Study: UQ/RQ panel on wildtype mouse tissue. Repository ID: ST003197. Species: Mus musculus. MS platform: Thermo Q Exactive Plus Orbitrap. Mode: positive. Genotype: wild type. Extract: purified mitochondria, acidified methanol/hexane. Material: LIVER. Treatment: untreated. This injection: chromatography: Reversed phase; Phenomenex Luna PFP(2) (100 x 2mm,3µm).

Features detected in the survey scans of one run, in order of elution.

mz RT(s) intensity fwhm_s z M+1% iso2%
855.702 287 4.2e4 6 - - -
951.722 287 4.1e4 3 - - -
774.683 287 3.8e4 4 - - -
872.710 287 3.8e4 2 - - -
660.495 287 3.7e4 5 - - -
704.532 287 3.6e4 9 - - -
811.615 287 3.5e4 3 - - -
702.534 287 3.4e4 13 - - -
800.663 287 3.4e4 6 - - -
780.561 287 3.4e4 3 - - -
650.007 287 3.2e4 2 - - -
780.702 287 3.2e4 7 - - -
625.482 287 3.1e4 5 1 59 -
820.724 287 2.8e4 4 - - -
862.754 287 2.5e4 13 - - -
837.600 287 2.5e4 3 - - -
810.558 287 2.4e4 3 - - -
879.740 287 2.3e4 4 - - -
678.637 287 1.9e4 3 1 67 -
927.729 288 6.1e4 25 - - -
698.601 288 5.0e4 9 - - -
688.627 288 4.6e4 6 1 60 -
871.721 288 4.2e4 10 - - -
850.747 288 4.1e4 6 - - -
605.454 288 3.9e4 3 - - -
659.504 288 3.8e4 5 - - -
945.737 288 3.7e4 7 - - -
802.653 288 3.7e4 2 - - -
686.560 288 3.7e4 4 - - -
749.535 288 3.5e4 4 - - -
724.616 288 3.4e4 4 - - -
646.839 288 3.3e4 3 - - -
873.671 288 3.1e4 4 - - -
725.616 288 3.0e4 4 - - -
606.464 288 2.9e4 3 - - -
824.706 288 2.6e4 7 - - -
779.690 288 2.1e4 10 - - -
693.458 288 1.9e4 4 - - -
962.802 288 7.4e4 4 - - -
909.693 288 7.1e4 9 - - -
928.766 288 6.0e4 11 - - -
703.543 288 5.9e4 7 - - -
899.728 288 5.2e4 6 - - -
773.444 288 5.0e4 17 - - -
741.493 288 4.8e4 3 - - -
806.726 288 4.5e4 4 - - -
854.691 288 4.1e4 6 - - -
963.824 288 3.9e4 4 - - -
901.720 288 3.9e4 6 - - -
856.688 288 3.9e4 20 - - -
750.643 288 3.7e4 3 1 65 -
621.433 288 3.7e4 12 1 31 -
970.764 288 3.4e4 7 - - -
705.513 288 3.3e4 6 - - -
736.663 288 2.7e4 3 - - -
665.629 288 2.5e4 5 - - -
752.652 288 2.5e4 8 - - -
767.535 288 2.1e4 8 - - -
799.464 288 2.0e4 4 - - -
933.708 289 8.1e4 13 - - -
937.773 289 7.6e4 4 - - -
678.480 289 7.5e4 300 - - -
848.731 289 6.9e4 4 - - -
843.691 289 6.5e4 10 - - -
723.516 289 5.8e4 5 1 33 -
677.461 289 5.7e4 4 - - -
884.709 289 5.4e4 15 - - -
762.557 289 5.2e4 6 - - -
713.491 289 4.7e4 6 - - -
902.724 289 4.5e4 10 - - -
886.714 289 4.4e4 10 1 77 -
700.555 289 4.0e4 4 - - -
740.639 289 3.7e4 4 1 75 -
748.540 289 3.1e4 8 - - -
719.543 289 2.3e4 13 - - -
874.653 289 2.0e4 9 - - -
669.416 289 1.8e4 11 1 51 -
624.605 289 6.1e4 10 - - -
672.627 289 6.0e4 7 - - -
848.745 289 5.7e4 5 - - -
870.720 289 5.7e4 25 - - -
766.658 289 4.1e4 4 - - -
627.487 289 4.0e4 3 - - -
680.609 289 2.9e4 6 - - -
744.572 290 6.4e4 6 - - -
614.574 290 6.2e4 4 - - -
847.621 290 5.8e4 8 - - -
613.617 290 4.1e4 6 - - -
860.690 290 3.9e4 3 - - -
971.760 290 2.5e4 7 - - -
807.722 290 2.3e4 6 - - -
714.634 290 2.2e4 9 - - -
651.542 290 1.9e4 5 - - -
706.502 290 1.8e4 4 - - -
743.578 291 7.8e4 3 - - -
738.630 291 7.7e4 4 1 63 -
640.625 291 5.3e4 4 - - -
712.611 291 4.7e4 7 - - -
717.556 291 4.4e4 10 1 57 -
713.617 291 4.0e4 7 - - -
706.656 291 3.2e4 18 - - -
763.558 291 3.2e4 5 - - -
726.453 291 5.3e4 6 - - -
785.551 291 4.4e4 3 - - -
730.671 291 4.3e4 4 - - -
818.700 291 4.2e4 2 - - -
815.654 291 3.8e4 10 - - -
881.658 291 3.1e4 5 - - -
728.618 291 2.3e4 2 - - -
906.715 291 2.1e4 3 - - -
763.700 291 2.1e4 12 - - -
666.469 292 5.7e4 7 - - -
663.638 292 2.2e4 6 - - -
663.221 292 1.9e4 3 - - -
934.746 293 4.8e4 4 - - -
789.633 293 4.7e4 3 - - -
759.567 293 2.6e4 8 - - -
865.626 293 5.1e4 7 - - -
762.684 293 4.2e4 4 1 53 -
804.702 293 3.9e4 5 - - -
784.682 293 3.9e4 4 - - -
621.449 293 3.0e4 5 - - -
694.666 293 2.6e4 7 - - -
980.817 294 2.2e4 4 - - -
820.740 294 3.2e4 8 - - -
967.711 294 2.4e4 6 - - -
817.691 294 2.4e4 5 - - -
808.724 294 2.1e4 6 - - -
780.536 294 2.0e4 5 - - -
728.505 295 4.2e4 5 1 62 -
816.664 295 3.6e4 10 - - -
687.629 295 3.1e4 5 - - -
602.462 295 2.6e4 5 - - -
665.569 295 2.5e4 2 - - -
677.480 295 2.0e4 7 - - -
690.523 295 1.9e4 71 - - -
785.468 295 1.9e4 2 - - -
686.640 296 5.3e4 4 - - -
727.506 296 5.2e4 4 - - -
745.561 296 4.1e4 6 1 68 58
785.678 296 3.5e4 10 - - -
770.558 296 3.3e4 3 - - -
713.636 296 3.2e4 7 - - -
986.772 296 2.5e4 12 - - -
748.559 296 2.4e4 4 - - -
706.674 296 2.4e4 6 - - -
786.473 296 2.3e4 4 - - -
724.655 296 1.9e4 6 - - -
753.522 296 1.9e4 6 - - -
949.694 296 1.8e4 5 - - -
789.627 296 4.3e4 6 - - -
804.686 296 4.2e4 5 1 47 -
814.666 296 2.4e4 4 - - -
864.269 296 2.2e4 3 1 70 -
696.653 296 2.1e4 5 - - -
923.768 297 5.1e4 16 - - -
922.763 297 5.0e4 5 - - -
925.709 297 4.5e4 6 - - -
865.674 297 4.4e4 3 1 58 93
613.534 297 3.6e4 5 - - -
809.620 297 3.3e4 4 - - -
830.686 297 3.3e4 10 - - -
889.672 297 3.2e4 10 - - -
965.811 297 3.1e4 6 - - -
719.660 297 2.9e4 7 - - -
856.700 297 2.8e4 9 - - -
634.461 297 6.1e4 9 - - -
783.608 297 5.0e4 6 - - -
731.594 297 4.2e4 6 - - -
852.727 297 3.5e4 6 - - -
692.660 297 3.5e4 9 - - -
955.782 297 3.3e4 7 1 88 -
647.454 297 3.2e4 5 - - -
736.683 297 3.0e4 12 - - -
732.580 297 3.0e4 3 - - -
688.520 297 2.9e4 17 - - -
879.782 297 2.7e4 4 - - -
719.672 297 2.4e4 5 - - -
720.671 297 2.4e4 11 1 60 105
832.725 297 2.0e4 7 - - -
768.113 297 2.0e4 4 - - -
840.707 297 2.0e4 4 - - -
748.688 297 1.9e4 12 - - -
728.625 297 1.8e4 4 - - -
883.697 298 7.8e4 10 - - -
639.664 298 6.2e4 16 1 21 -
926.739 298 6.0e4 9 1 91 -
930.778 298 6.0e4 9 - - -
939.782 298 5.8e4 5 - - -
878.752 298 5.7e4 7 - - -
964.820 298 5.4e4 10 - - -
752.637 298 5.1e4 5 1 65 -
907.663 298 4.8e4 4 - - -
886.734 298 4.8e4 6 - - -
757.586 298 4.7e4 6 - - -
726.630 298 4.2e4 7 - - -
932.809 298 3.7e4 5 - - -
906.801 298 3.7e4 6 - - -
843.702 298 3.1e4 23 - - -
703.401 298 3.0e4 6 - - -
